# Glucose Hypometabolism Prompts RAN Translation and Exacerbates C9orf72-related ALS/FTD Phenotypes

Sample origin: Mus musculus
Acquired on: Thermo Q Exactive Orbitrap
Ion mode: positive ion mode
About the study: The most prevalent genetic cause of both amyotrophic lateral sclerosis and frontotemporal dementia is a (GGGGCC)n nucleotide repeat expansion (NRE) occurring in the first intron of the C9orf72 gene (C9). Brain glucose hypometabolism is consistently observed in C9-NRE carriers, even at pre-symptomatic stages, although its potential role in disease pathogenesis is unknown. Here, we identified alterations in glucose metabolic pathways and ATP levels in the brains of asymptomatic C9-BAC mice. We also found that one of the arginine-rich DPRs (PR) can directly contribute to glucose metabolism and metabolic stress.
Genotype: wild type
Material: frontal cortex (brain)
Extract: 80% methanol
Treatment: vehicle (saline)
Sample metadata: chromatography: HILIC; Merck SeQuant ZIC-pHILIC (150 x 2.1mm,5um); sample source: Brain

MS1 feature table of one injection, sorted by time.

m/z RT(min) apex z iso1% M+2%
128.081 9.34 4.9e4 - - -
120.055 9.34 4.7e4 - - -
270.147 9.34 4.6e4 - - -
150.054 9.34 4.4e4 - - -
187.107 9.34 4.0e4 - - -
295.123 9.34 3.9e4 - - -
384.064 9.36 1.4e5 - - -
198.112 9.36 1.4e5 - - -
329.157 9.36 1.2e5 - - -
362.093 9.36 1.1e5 - - -
137.070 9.36 8.5e4 - - -
221.018 9.36 6.6e4 - - -
356.076 9.36 6.4e4 - - -
290.268 9.36 4.9e4 - - -
110.060 9.36 4.9e4 - - -
210.053 9.38 1.4e5 - - -
288.143 9.38 1.2e5 - - -
361.085 9.38 1.2e5 - - -
155.010 9.38 1.0e5 - - -
786.160 9.38 9.0e4 - - -
128.070 9.38 8.3e4 - - -
469.195 9.38 7.9e4 - - -
277.082 9.38 7.8e4 - - -
298.063 9.38 4.7e4 - - -
362.082 9.40 3.8e5 - - -
124.058 9.40 1.1e5 - - -
646.280 9.42 3.8e5 1 28 -
132.062 9.42 3.4e5 - - -
668.261 9.42 3.0e5 - - -
316.162 9.42 1.6e5 - - -
124.999 9.42 1.1e5 - - -
235.024 9.42 1.0e5 - - -
259.106 9.44 2.8e5 - - -
284.105 9.44 2.2e5 - - -
241.128 9.46 3.3e5 - - -
184.073 9.46 2.6e5 - - -
87.078 9.48 2.9e5 - - -
249.155 9.50 2.2e5 - - -
782.383 9.50 1.3e5 - - -
72.055 9.54 3.3e5 - - -
798.411 9.54 1.5e5 - - -
130.086 9.54 9.5e4 - - -
115.050 9.56 4.5e5 - - -
863.946 9.56 7.6e4 - - -
809.402 9.58 4.0e5 1 36 -
87.078 9.58 4.0e5 - - -
918.488 9.58 2.2e5 - - -
72.055 9.60 3.1e5 - - -
787.922 9.60 8.3e4 - - -
122.096 9.62 1.3e5 - - -
432.169 9.62 7.6e4 - - -
255.144 9.64 2.4e5 - - -
155.061 9.64 2.0e5 - - -
732.876 9.64 7.4e4 - - -
105.110 9.64 6.1e4 - - -
168.076 9.66 2.4e5 - - -
344.167 9.66 5.5e4 - - -
260.134 9.68 4.3e5 - - -
72.055 9.68 2.9e5 - - -
138.022 9.70 2.2e5 - - -
245.135 9.70 1.4e5 - - -
286.130 9.70 1.1e5 - - -
132.116 9.72 3.5e5 - - -
88.112 9.72 3.7e4 - - -
186.105 9.74 2.4e5 - - -
74.060 9.76 2.6e5 - - -
132.040 9.76 2.6e5 - - -
132.111 9.76 1.4e5 - - -
127.061 9.76 1.3e5 - - -
198.112 9.76 1.2e5 - - -
383.145 9.76 1.0e5 - - -
110.060 9.76 6.0e4 - - -
195.122 9.76 6.0e4 - - -
115.063 9.78 2.3e5 - - -
132.053 9.78 2.0e5 - - -
114.127 9.78 1.0e5 - - -
277.161 9.80 2.6e5 - - -
252.076 9.80 2.0e5 - - -
164.029 9.80 1.6e5 - - -
140.106 9.80 1.4e5 - - -
285.082 9.80 9.6e4 - - -
72.081 9.80 4.0e4 - - -
176.040 9.82 1.9e5 - - -
115.094 9.82 1.1e5 - - -
117.102 9.82 8.5e4 - - -
92.059 9.82 5.8e4 - - -
128.143 9.84 2.2e5 - - -
287.145 9.84 1.3e5 - - -
102.066 9.84 9.2e4 - - -
189.122 9.86 4.4e5 - - -
210.053 9.86 2.1e5 - - -
133.060 9.86 1.9e5 - - -
112.050 9.86 1.5e5 - - -
178.058 9.88 3.6e5 - - -
115.086 9.88 1.3e5 - - -
236.112 9.88 1.0e5 - - -
128.045 9.88 8.5e4 - - -
120.080 9.88 6.0e4 - - -
79.029 9.90 1.4e5 - - -
89.059 9.90 5.9e4 - - -
99.055 9.92 6.7e4 - - -
167.081 9.92 6.0e4 - - -
105.042 9.94 4.0e5 - - -
269.038 9.94 3.4e5 - - -
291.020 9.94 1.4e5 - - -
207.123 9.94 1.4e5 - - -
116.107 9.94 1.2e5 - - -
90.091 9.94 1.1e5 - - -
108.080 9.94 1.0e5 - - -
206.077 9.94 9.1e4 - - -
186.123 9.94 8.7e4 - - -
279.117 9.94 8.4e4 - - -
235.024 9.94 7.7e4 - - -
200.040 9.94 7.2e4 - - -
193.081 9.94 6.1e4 - - -
111.074 9.94 6.0e4 - - -
172.169 9.94 5.8e4 - - -
155.081 9.94 5.8e4 - - -
370.195 9.94 5.1e4 - - -
124.039 9.94 4.7e4 - - -
84.044 9.94 3.1e4 - - -
146.980 9.96 3.6e5 - - -
162.112 9.96 1.9e5 - - -
120.101 9.96 1.1e5 - - -
245.073 9.96 1.0e5 - - -
194.102 9.96 9.6e4 - - -
119.089 9.96 9.2e4 - - -
158.081 9.96 9.0e4 - - -
308.089 9.96 8.8e4 - - -
140.010 9.96 8.6e4 - - -
162.075 9.96 7.7e4 - - -
105.110 9.96 6.1e4 - - -
173.020 9.96 5.6e4 - - -
198.123 9.96 5.4e4 - - -
148.060 9.96 5.3e4 - - -
239.138 9.96 4.7e4 - - -
237.022 9.96 2.9e4 - - -
184.096 9.98 3.8e5 - - -
234.076 9.98 2.2e5 - - -
111.055 9.98 1.9e5 - - -
322.105 9.98 1.1e5 - - -
259.091 9.98 9.5e4 - - -
282.117 9.98 8.8e4 - - -
246.180 9.98 8.7e4 - - -
161.091 9.98 8.4e4 - - -
144.065 9.98 7.3e4 - - -
536.163 9.98 7.1e4 - - -
114.062 9.98 6.8e4 - - -
198.167 9.98 5.9e4 - - -
113.070 9.98 5.4e4 - - -
342.138 9.98 4.5e4 - - -
378.149 9.98 4.4e4 - - -
225.071 9.98 2.6e4 - - -
108.068 9.98 2.5e4 - - -
344.088 9.98 2.4e4 - - -
191.040 10.00 3.9e5 - - -
157.073 10.00 1.4e5 - - -
337.108 10.00 7.4e4 - - -
225.053 10.00 7.2e4 - - -
112.087 10.02 3.6e5 - - -
345.077 10.02 3.0e5 - - -
245.106 10.02 2.7e5 - - -
151.047 10.02 1.6e5 - - -
389.344 10.02 1.0e5 - - -
94.052 10.02 8.9e4 - - -
96.044 10.02 7.5e4 - - -
168.122 10.02 7.2e4 - - -
275.134 10.02 7.0e4 - - -
199.180 10.02 6.5e4 - - -
177.099 10.02 6.2e4 - - -
120.055 10.02 5.0e4 - - -
186.184 10.02 4.8e4 - - -
185.032 10.04 4.6e5 - - -
367.148 10.04 2.9e5 1 29 -
349.116 10.04 2.6e5 - - -
315.126 10.04 2.6e5 - - -
169.985 10.04 1.6e5 - - -
278.145 10.04 1.4e5 - - -
278.124 10.04 1.4e5 - - -
565.154 10.04 1.4e5 - - -
152.031 10.04 1.1e5 - - -
131.117 10.04 9.1e4 - - -
229.117 10.04 3.2e4 - - -
247.128 10.04 2.5e4 - - -
110.071 10.06 4.2e5 - - -
190.118 10.06 3.0e5 - - -
163.053 10.06 1.5e5 - - -
306.153 10.06 1.0e5 - - -
860.388 10.06 8.8e4 2 96 -
172.115 10.06 7.5e4 - - -
158.117 10.06 7.5e4 - - -
179.063 10.06 7.1e4 - - -
173.091 10.06 7.0e4 - - -
358.162 10.08 2.4e5 - - -
248.170 10.08 2.1e5 - - -
130.060 10.08 1.0e5 - - -
106.077 10.08 8.9e4 - - -
794.126 10.08 8.7e4 - - -
216.062 10.10 5.1e4 - - -
294.072 10.10 4.8e4 - - -
213.141 10.12 1.9e5 - - -
104.058 10.12 1.6e5 - - -
419.086 10.12 1.4e5 - - -
102.091 10.12 1.1e5 - - -
104.064 10.14 2.7e5 - - -
544.100 10.14 2.0e5 - - -
104.082 10.14 1.9e5 - - -
146.165 10.14 1.4e5 - - -
104.059 10.14 1.3e5 - - -
159.157 10.14 1.2e5 - - -
126.004 10.14 1.2e5 - - -
241.226 10.14 1.2e5 - - -
205.129 10.14 6.5e4 - - -
147.064 10.16 4.2e5 - - -
145.097 10.16 3.4e5 - - -
130.056 10.16 2.8e5 - - -
668.186 10.16 2.6e5 - - -
793.199 10.16 2.3e5 - - -
130.059 10.16 1.9e5 - - -
773.072 10.16 1.5e5 - - -
418.158 10.16 1.3e5 - - -
112.039 10.16 1.1e5 - - -
525.117 10.16 5.5e4 - - -
127.050 10.16 4.1e4 - - -
147.087 10.18 4.3e5 - - -
126.013 10.18 3.9e5 - - -
80.049 10.18 2.2e5 - - -
215.069 10.18 1.7e5 - - -
82.065 10.18 1.7e5 - - -
750.193 10.18 1.5e5 - - -
810.128 10.18 1.2e5 - - -
260.134 10.18 4.1e4 - - -
729.140 10.20 3.8e5 - - -
126.030 10.20 2.8e5 - - -
147.089 10.20 2.6e5 - - -
354.098 10.20 2.5e5 - - -
625.180 10.20 2.0e5 - - -
250.138 10.20 1.7e5 - - -
149.037 10.20 1.4e5 - - -
897.160 10.22 3.9e5 1 26 34
398.031 10.22 3.1e5 - - -
252.034 10.22 2.7e5 - - -
104.078 10.22 2.4e5 - - -
176.091 10.22 2.1e5 - - -
189.030 10.22 2.0e5 - - -
372.317 10.22 1.7e5 - - -
247.095 10.22 1.5e5 - - -
854.152 10.22 1.5e5 - - -
185.058 10.22 1.2e5 - - -
144.048 10.22 1.1e5 - - -
87.047 10.22 1.1e5 - - -
246.021 10.22 1.1e5 - - -
149.999 10.22 5.8e4 - - -
112.112 10.22 5.1e4 - - -
643.103 10.24 1.6e5 - - -
395.071 10.24 5.0e4 - - -
751.091 10.26 2.8e5 - - -
80.964 10.26 1.7e5 - - -
104.080 10.26 1.7e5 - - -
168.047 10.26 1.6e5 - - -
979.167 10.26 1.3e5 - - -
169.079 10.26 1.1e5 - - -
130.021 10.26 9.1e4 - - -
126.029 10.28 3.9e5 - - -
523.045 10.28 1.9e5 - - -
391.282 10.28 1.5e5 - - -
560.140 10.28 1.5e5 - - -
273.017 10.28 1.1e5 - - -
435.125 10.28 1.1e5 - - -
163.977 10.28 9.5e4 - - -
316.160 10.28 8.3e4 - - -
384.087 10.28 5.0e4 - - -
140.106 10.30 1.5e5 - - -
166.086 10.30 1.2e5 - - -
456.180 10.30 9.9e4 - - -
144.045 10.30 6.8e4 - - -
413.174 10.32 1.2e5 - - -
104.079 10.32 1.0e5 - - -
201.015 10.32 2.7e4 - - -
207.018 10.34 1.6e5 - - -
699.106 10.34 1.3e5 - - -
127.061 10.34 1.0e5 - - -
332.094 10.34 8.7e4 - - -
174.127 10.34 7.5e4 - - -
97.076 10.34 6.9e4 - - -
209.016 10.34 6.6e4 - - -
186.184 10.34 6.2e4 - - -
258.063 10.34 5.5e4 - - -
150.054 10.34 4.6e4 - - -
774.074 10.34 2.9e4 - - -
87.057 10.34 2.5e4 - - -
131.162 10.36 1.7e5 - - -
205.118 10.36 1.1e5 - - -
273.107 10.36 1.0e5 - - -
189.086 10.36 6.8e4 - - -
117.102 10.36 5.8e4 - - -
105.110 10.36 5.1e4 - - -
153.065 10.36 4.7e4 - - -
76.039 10.38 4.0e5 - - -
265.084 10.38 1.7e5 - - -
914.141 10.38 7.5e4 - - -
130.060 10.38 6.7e4 - - -
136.112 10.38 6.2e4 - - -
775.070 10.38 6.0e4 - - -
133.074 10.40 3.3e5 - - -
789.128 10.40 2.2e5 1 31 -
291.117 10.40 2.0e5 - - -
168.043 10.40 1.8e5 - - -
389.238 10.40 7.3e4 - - -
106.077 10.40 6.8e4 - - -
84.080 10.40 5.9e4 - - -
290.267 10.40 5.8e4 - - -
172.169 10.40 5.4e4 - - -
225.053 10.40 4.8e4 - - -
124.112 10.40 4.3e4 - - -
130.055 10.42 1.4e5 - - -
179.063 10.42 7.5e4 - - -
182.047 10.42 6.5e4 - - -
164.143 10.42 5.9e4 - - -
151.086 10.42 5.3e4 - - -
486.279 10.42 3.0e4 - - -
104.067 10.44 4.4e5 - - -
291.154 10.44 1.5e5 - - -
116.034 10.44 1.3e5 - - -
73.789 10.44 1.2e5 - - -
223.091 10.44 1.1e5 - - -
169.985 10.44 8.4e4 - - -
258.074 10.44 8.2e4 - - -
114.127 10.44 8.2e4 - - -
247.128 10.44 7.9e4 - - -
189.097 10.44 5.8e4 - - -
126.066 10.44 4.7e4 - - -
97.039 10.44 4.4e4 - - -
73.788 10.44 4.1e4 - - -
122.060 10.44 4.0e4 - - -
100.039 10.44 3.8e4 - - -
215.157 10.46 2.3e5 - - -
132.071 10.46 2.3e5 - - -
87.055 10.46 1.3e5 - - -
164.128 10.46 1.2e5 - - -
201.053 10.46 1.1e5 - - -
236.123 10.46 9.4e4 - - -
157.060 10.46 6.0e4 - - -
72.081 10.46 5.8e4 - - -
129.102 10.46 5.7e4 - - -
125.071 10.48 2.8e5 - - -
161.128 10.48 2.2e5 - - -
198.086 10.48 1.2e5 - - -
209.103 10.48 9.0e4 - - -
175.107 10.48 7.9e4 - - -
204.133 10.48 6.9e4 - - -
252.143 10.48 5.8e4 - - -
591.105 10.48 5.3e4 - - -
326.154 10.48 5.3e4 - - -
155.042 10.48 5.1e4 - - -
134.117 10.48 4.7e4 - - -
101.034 10.48 4.2e4 - - -
213.159 10.48 3.5e4 - - -
246.155 10.50 4.3e5 1 13 8
170.092 10.50 3.8e5 - - -
228.110 10.50 3.2e5 - - -
248.112 10.50 2.7e5 1 6 -
117.065 10.50 2.4e5 - - -
222.054 10.50 2.0e5 - - -
181.108 10.50 1.9e5 - - -
332.560 10.50 1.8e5 2 43 -
358.163 10.50 1.1e5 - - -
245.073 10.50 9.5e4 - - -
164.081 10.50 8.8e4 - - -
119.058 10.50 8.5e4 - - -
341.076 10.50 7.6e4 - - -
167.081 10.50 7.5e4 - - -
288.117 10.50 7.3e4 - - -
149.070 10.50 7.0e4 - - -
686.096 10.50 6.9e4 - - -
466.090 10.50 6.7e4 - - -
288.064 10.50 5.7e4 - - -
488.072 10.50 5.1e4 - - -
138.091 10.50 5.1e4 - - -
194.102 10.50 4.7e4 - - -
329.192 10.50 4.5e4 - - -
186.033 10.50 3.9e4 - - -
152.047 10.50 3.7e4 - - -
216.079 10.50 3.5e4 - - -
84.057 10.50 3.2e4 - - -
438.200 10.52 1.3e5 - - -
146.081 10.52 1.3e5 - - -
131.081 10.52 8.7e4 - - -
216.072 10.52 7.9e4 - - -
329.147 10.52 7.1e4 - - -
228.097 10.52 6.9e4 - - -
879.168 10.52 6.4e4 - - -
169.097 10.52 5.4e4 - - -
163.071 10.52 4.7e4 - - -
158.164 10.52 3.7e4 - - -
216.160 10.52 3.3e4 - - -
96.063 10.52 3.1e4 - - -
119.060 10.52 3.1e4 - - -
112.086 10.54 4.5e5 1 7 -
249.095 10.54 1.4e5 - - -
